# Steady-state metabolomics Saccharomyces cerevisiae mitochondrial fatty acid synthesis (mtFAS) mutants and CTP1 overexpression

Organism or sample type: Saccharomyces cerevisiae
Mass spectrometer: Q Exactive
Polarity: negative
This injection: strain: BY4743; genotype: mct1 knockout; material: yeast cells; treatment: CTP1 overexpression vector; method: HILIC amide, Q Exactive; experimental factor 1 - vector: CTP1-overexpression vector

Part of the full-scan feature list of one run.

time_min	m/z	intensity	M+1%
9.77	117.020	1.9e7	-
9.77	73.029	6.6e6	-
9.77	116.036	6.5e6	-
9.77	147.030	5.5e6	-
9.77	89.044	4.8e6	13
9.77	116.929	4.6e6	-
9.78	486.209	6.2e6	20
9.78	282.065	4.8e6	-
9.80	334.070	1.8e7	-
9.80	116.929	5.2e6	-
9.80	398.018	3.9e6	-
9.80	116.072	3.6e6	6
9.80	89.025	1.9e7	-
9.80	130.088	6.9e6	-
9.80	336.067	5.9e6	-
9.80	85.004	4.6e6	-
9.80	298.093	1.3e7	-
9.80	387.141	6.5e6	18
9.81	83.025	6.3e6	-
9.81	91.030	5.5e6	-
9.81	134.036	5.0e6	-
9.81	132.057	4.1e6	-
9.82	89.025	1.9e7	-
9.83	361.089	1.8e7	-
9.83	101.025	1.4e7	-
9.83	117.020	1.3e7	-
9.83	147.030	9.6e6	-
9.83	118.051	6.6e6	-
9.83	116.036	6.6e6	-
9.83	175.062	4.2e6	-
9.83	85.030	1.0e7	-
9.83	83.025	7.0e6	-
9.83	91.030	6.2e6	-
9.83	122.036	4.8e6	-
9.83	134.036	4.5e6	-
9.83	148.052	4.1e6	-
9.83	98.025	3.8e6	-
9.83	107.037	3.6e6	-
9.83	75.009	3.4e6	-
9.84	132.057	5.4e6	-
9.85	101.025	1.7e7	-
9.85	117.020	6.9e6	-
9.85	116.036	5.2e6	-
9.85	131.035	3.8e6	-
9.86	147.030	8.9e6	6
9.86	298.093	9.6e6	-
9.87	91.030	9.7e6	-
9.87	83.025	9.4e6	-
9.87	132.057	8.2e6	-
9.87	120.057	6.0e6	-
9.87	148.052	5.7e6	-
9.87	145.052	5.6e6	-
9.87	134.036	5.5e6	6
9.87	105.046	4.6e6	-
9.87	157.052	4.6e6	-
9.87	107.037	4.6e6	-
9.87	124.052	4.3e6	-
9.87	171.068	4.2e6	-
9.87	136.052	4.1e6	-
9.87	159.068	3.5e6	-
9.87	107.025	3.5e6	-
9.87	98.025	3.5e6	-
9.87	118.051	1.4e7	4
9.89	361.089	1.3e7	-
9.89	134.895	9.6e6	-
9.89	89.025	1.2e7	-
9.89	83.025	4.6e6	-
9.89	91.030	4.1e6	-
9.91	178.051	2.0e7	-
9.91	417.151	6.9e6	17
9.91	334.070	1.8e7	13
9.91	361.089	1.8e7	12
9.91	89.025	1.6e7	-
9.91	134.895	1.5e7	-
9.91	129.020	1.1e7	5
9.91	130.088	1.1e7	7
9.91	147.030	9.8e6	5
9.91	116.929	8.5e6	-
9.91	116.072	6.4e6	6
9.91	175.061	5.9e6	-
9.91	136.892	4.9e6	-
9.91	280.104	4.2e6	13
9.92	71.014	1.2e7	-
9.92	74.025	8.6e6	-
9.92	117.020	5.9e6	-
9.92	72.009	4.4e6	-
9.92	131.035	3.9e6	7
9.92	116.036	3.5e6	-
9.93	178.051	6.1e6	-
9.93	87.009	3.9e6	-
9.94	147.030	7.3e6	-
9.94	89.025	1.3e7	-
9.94	71.014	1.1e7	-
9.94	83.025	7.6e6	-
9.94	74.025	7.2e6	-
9.94	87.009	6.9e6	-
9.94	91.030	6.6e6	-
9.94	132.057	5.4e6	8
9.94	148.052	4.7e6	-
9.94	134.036	4.5e6	-
9.94	122.036	4.4e6	-
9.94	98.025	4.0e6	-
9.94	136.052	3.7e6	-
9.94	124.052	3.5e6	-
9.94	107.037	3.4e6	-
9.96	116.929	3.8e6	-
9.97	187.109	9.3e6	-
9.97	130.088	8.5e6	-
9.97	334.070	8.3e6	-
9.97	178.051	6.4e6	-
9.97	147.030	4.3e6	-
9.97	116.072	4.2e6	-
9.98	74.025	6.4e6	-
9.98	83.025	6.1e6	-
9.98	98.025	3.9e6	-
9.98	148.052	3.8e6	-
9.98	132.057	3.8e6	-
9.98	134.036	3.7e6	-
9.98	122.036	3.6e6	-
9.98	187.109	7.9e6	-
9.98	116.072	5.2e6	-
9.98	178.051	4.8e6	-
9.98	147.030	4.7e6	-
9.98	116.929	4.3e6	-
9.99	195.051	1.4e7	-
9.99	417.151	5.7e6	-
10.01	147.030	1.8e7	-
10.01	129.020	1.2e7	5
10.01	87.009	6.7e6	-
10.01	116.929	4.8e6	-
10.01	115.921	4.8e6	-
10.01	85.004	4.3e6	-
10.01	116.072	4.3e6	-
10.01	117.020	4.1e6	-
10.02	89.025	1.4e7	-
10.02	71.014	1.1e7	-
10.02	72.009	9.8e6	-
10.02	83.025	3.7e6	-
10.02	280.103	8.8e6	-
10.02	130.088	7.4e6	7
10.02	190.072	6.0e6	-
10.02	187.109	5.0e6	-
10.02	293.029	4.2e6	9
10.02	259.091	4.0e6	-
10.02	412.087	3.8e6	15
10.04	89.025	1.0e7	-
10.05	134.895	3.7e6	-
10.05	195.051	7.5e6	-
10.05	190.072	7.3e6	-
10.05	293.029	4.1e6	-
10.05	147.030	7.3e6	-
10.05	72.009	6.5e6	-
10.05	85.030	4.4e6	-
10.08	74.025	2.2e7	2
10.08	89.025	1.1e7	-
10.08	72.009	9.1e6	-
10.08	91.030	7.9e6	-
10.08	83.025	7.5e6	-
10.08	132.057	6.1e6	-
10.08	134.036	5.2e6	-
10.08	148.052	5.2e6	-
10.08	122.036	5.1e6	-
10.08	107.037	4.6e6	-
10.08	145.052	4.3e6	-
10.08	136.052	3.9e6	-
10.08	98.025	3.6e6	-
10.08	105.046	3.5e6	-
10.08	124.052	3.5e6	-
10.08	107.025	3.4e6	-
10.08	130.088	6.1e6	-
10.08	259.091	4.1e6	-
10.09	280.104	1.4e7	-
10.11	113.025	1.5e7	-
10.11	89.025	1.2e7	-
10.11	71.014	1.1e7	-
10.11	83.025	6.5e6	-
10.11	91.030	5.7e6	-
10.11	134.036	5.0e6	-
10.11	122.036	4.6e6	-
10.11	148.052	4.5e6	-
10.11	98.025	4.4e6	-
10.11	132.057	4.4e6	-
10.11	136.052	3.6e6	-
10.11	107.037	3.6e6	-
10.11	74.025	2.1e7	-
10.11	72.009	1.1e7	-
10.11	117.020	3.6e6	-
10.13	190.072	1.9e7	8
10.13	147.030	1.6e7	5
10.13	72.009	1.4e7	-
10.13	195.051	1.3e7	6
10.13	130.087	9.1e6	7
10.13	134.895	9.0e6	-
10.13	129.020	7.5e6	-
10.13	116.929	6.4e6	-
10.13	175.061	6.3e6	-
10.13	116.072	6.1e6	6
10.13	115.921	5.6e6	-
10.13	117.020	5.1e6	-
10.13	292.140	4.2e6	13
